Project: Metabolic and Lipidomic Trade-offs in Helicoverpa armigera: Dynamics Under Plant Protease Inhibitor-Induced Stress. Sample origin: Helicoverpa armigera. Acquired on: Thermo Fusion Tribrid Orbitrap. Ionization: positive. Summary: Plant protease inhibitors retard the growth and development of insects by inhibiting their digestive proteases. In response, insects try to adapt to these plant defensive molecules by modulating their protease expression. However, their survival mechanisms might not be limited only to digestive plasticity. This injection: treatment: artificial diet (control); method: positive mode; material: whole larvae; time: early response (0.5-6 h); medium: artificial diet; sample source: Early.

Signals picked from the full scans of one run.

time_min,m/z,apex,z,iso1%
8.87,468.474,1.1e5,-,-
8.87,558.379,5.3e4,-,-
8.87,313.235,5.1e4,-,-
8.87,265.251,4.5e4,-,-
8.91,784.486,2.7e5,1,52
8.91,826.533,1.6e5,1,52
8.91,782.492,1.4e5,1,41
8.91,612.443,6.3e4,-,-
8.91,701.477,6.2e4,2,79
8.91,679.464,6.0e4,2,56
8.91,746.005,5.5e4,-,-
8.91,617.399,5.0e4,-,-
8.91,975.648,4.7e4,1,68
8.91,312.163,4.7e4,-,-
8.94,403.352,7.0e5,1,29
8.94,398.397,3.3e5,1,26
8.94,536.500,1.6e5,1,38
8.94,365.375,7.1e4,-,-
8.94,426.428,5.2e4,-,-
8.94,419.325,4.7e4,-,-
8.94,507.417,3.8e4,-,-
8.97,551.464,3.6e5,1,36
8.97,731.490,3.3e5,1,46
8.97,398.342,2.0e5,1,42
8.97,799.478,1.4e5,1,51
8.97,393.334,1.3e5,1,30
8.97,867.465,1.0e5,1,41
8.97,425.407,9.8e4,-,-
8.97,607.490,9.2e4,-,-
8.97,659.509,8.0e4,1,48
8.97,789.449,6.3e4,-,-
8.97,935.452,6.2e4,1,52
8.97,936.614,5.6e4,-,-
8.97,500.464,5.1e4,-,-
8.97,971.696,4.9e4,-,-
8.97,729.574,4.5e4,-,-
8.97,1003.439,4.3e4,-,-
8.97,403.375,4.0e4,-,-
9.00,556.527,9.5e5,1,34
9.00,586.501,7.7e5,1,40
9.00,786.524,1.5e5,1,45
9.00,760.543,1.0e5,1,47
9.00,778.555,6.4e4,1,48
9.00,649.487,5.6e4,-,-
9.00,644.532,5.2e4,-,-
9.00,580.499,5.1e4,-,-
9.00,685.540,4.6e4,-,-
9.00,571.490,4.3e4,-,-
9.00,657.452,4.0e4,-,-
9.00,837.623,3.8e4,-,-
9.03,980.682,1.5e5,-,-
9.03,646.500,5.2e4,-,-
9.03,665.543,4.3e4,-,-
9.06,752.518,5.5e5,1,42
9.06,974.723,3.1e5,-,-
9.06,820.602,2.9e5,1,52
9.06,689.471,1.8e5,1,38
9.06,695.553,1.3e5,-,-
9.06,760.488,1.1e5,1,57
9.06,597.505,9.9e4,-,-
9.06,716.563,8.6e4,1,53
9.06,420.402,6.8e4,-,-
9.06,429.333,5.0e4,-,-
9.06,748.542,4.9e4,-,-
9.06,493.437,4.7e4,-,-
9.06,528.474,3.8e4,-,-
9.09,802.534,7.3e5,1,49
9.09,488.391,1.2e5,1,33
9.09,639.454,8.7e4,1,44
9.09,651.456,7.5e4,1,48
9.09,569.474,7.1e4,-,-
9.09,493.347,6.7e4,-,-
9.09,507.437,5.9e4,-,-
9.09,475.427,4.4e4,-,-
9.09,707.441,4.3e4,-,-
9.09,811.564,4.1e4,-,-
9.09,721.519,3.7e4,-,-
9.12,498.485,2.8e5,1,32
9.12,547.516,6.4e4,-,-
9.12,533.430,5.3e4,-,-
9.12,563.464,4.9e4,-,-
9.12,824.515,3.9e4,-,-
9.15,979.679,2.5e5,-,-
9.15,610.464,7.4e4,-,-
9.15,806.608,3.9e4,-,-
9.18,617.472,9.1e5,1,39
9.18,742.579,2.2e5,1,50
9.18,758.469,1.4e5,1,54
9.18,747.534,8.8e4,-,-
9.18,555.350,8.4e4,-,-
9.18,354.371,5.6e4,-,-
9.18,770.529,5.5e4,1,63
9.18,525.448,5.4e4,-,-
9.18,633.446,4.8e4,-,-
9.18,640.547,3.8e4,-,-
9.18,770.847,3.7e4,-,-
9.21,637.511,2.4e5,-,-
9.21,429.368,1.8e5,1,29
9.21,595.490,1.2e5,1,26
9.21,595.408,1.2e5,1,39
9.21,649.512,1.1e5,1,36
9.21,780.451,8.2e4,1,50
9.21,667.412,7.9e4,-,-
9.21,786.561,7.5e4,-,-
9.21,599.425,7.2e4,-,-
9.21,573.426,4.7e4,-,-
9.21,792.571,4.6e4,1,72
9.24,523.352,9.3e5,1,39
9.24,407.365,7.6e5,1,36
9.24,530.454,5.6e5,1,41
9.24,529.433,3.8e5,1,37
9.24,407.386,3.7e5,1,28
9.24,442.402,1.8e5,1,33
9.24,424.412,1.1e5,-,-
9.24,540.423,9.8e4,-,-
9.24,661.440,9.5e4,-,-
9.24,516.438,8.7e4,-,-
9.24,623.484,8.0e4,-,-
9.24,868.503,6.7e4,-,-
9.24,702.859,5.9e4,-,-
9.24,707.491,5.5e4,-,-
9.24,343.297,4.9e4,-,-
9.24,339.302,4.7e4,-,-
9.24,611.463,3.7e4,-,-
9.28,640.511,7.5e5,1,35
9.28,758.529,7.2e5,1,47
9.28,702.503,5.7e5,1,42
9.28,800.516,5.5e5,1,50
9.28,434.304,1.0e5,-,-
9.28,780.512,8.2e4,1,67
9.28,359.349,4.8e4,-,-
9.28,367.246,4.1e4,-,-
9.28,571.430,4.0e4,-,-
9.28,760.817,3.8e4,-,-
9.28,579.458,3.7e4,-,-
9.31,429.348,7.5e4,-,-
9.31,591.478,7.0e4,-,-
9.31,961.571,3.9e4,-,-
9.31,366.371,3.7e4,-,-
9.34,666.526,7.9e5,1,44
9.34,850.539,6.0e5,1,52
9.34,644.544,3.0e5,1,43
9.34,615.365,2.1e5,1,45
9.34,833.513,1.8e5,1,39
9.34,855.495,1.5e5,1,55
9.34,687.456,1.4e5,1,39
9.34,693.537,1.1e5,1,28
9.34,732.513,8.7e4,1,53
9.34,601.440,8.5e4,-,-
9.34,877.477,8.3e4,1,59
9.34,609.505,6.2e4,-,-
9.34,691.559,5.8e4,-,-
9.34,830.549,5.8e4,-,-
9.34,639.528,5.7e4,-,-
9.34,820.625,4.4e4,-,-
9.34,665.472,4.2e4,-,-
9.37,407.288,3.0e5,-,-
9.37,972.708,2.2e5,1,61
9.37,631.477,1.7e5,1,39
9.37,977.664,1.6e5,1,66
9.37,691.487,1.3e5,1,46
9.37,584.485,1.2e5,1,43
9.37,903.492,1.2e5,1,58
9.37,900.555,1.2e5,1,51
9.37,619.476,9.7e4,-,-
9.37,760.543,7.4e4,-,-
9.37,890.545,5.1e4,-,-
9.37,694.557,4.8e4,-,-
9.37,724.486,4.4e4,-,-
9.40,642.527,8.2e5,1,44
9.40,648.486,5.1e5,-,-
9.40,822.557,4.0e5,1,58
9.40,881.510,2.8e5,1,51
9.40,368.386,2.8e5,-,-
9.40,859.528,2.1e5,1,53
9.40,590.473,1.6e5,-,-
9.40,467.298,1.2e5,-,-
9.40,726.503,1.0e5,1,44
9.40,638.515,8.5e4,-,-
9.40,599.377,6.6e4,-,-
9.40,971.479,6.3e4,1,52
9.40,696.556,5.6e4,-,-
9.40,421.326,4.8e4,-,-
9.40,577.865,4.3e4,-,-
9.43,615.495,8.3e5,1,42
9.43,661.524,6.0e5,1,39
9.43,395.386,4.8e5,1,27
9.43,417.368,1.5e5,1,31
9.43,379.257,8.5e4,-,-
9.43,653.531,7.5e4,-,-
9.43,678.546,7.3e4,-,-
9.43,961.669,6.4e4,-,-
9.43,636.526,5.9e4,-,-
9.43,597.485,5.7e4,-,-
9.46,650.532,8.0e5,1,45
9.46,671.462,2.3e5,1,48
9.46,632.520,7.3e4,-,-
9.46,678.563,7.1e4,-,-
9.46,647.533,6.0e4,-,-
9.46,698.471,5.8e4,-,-
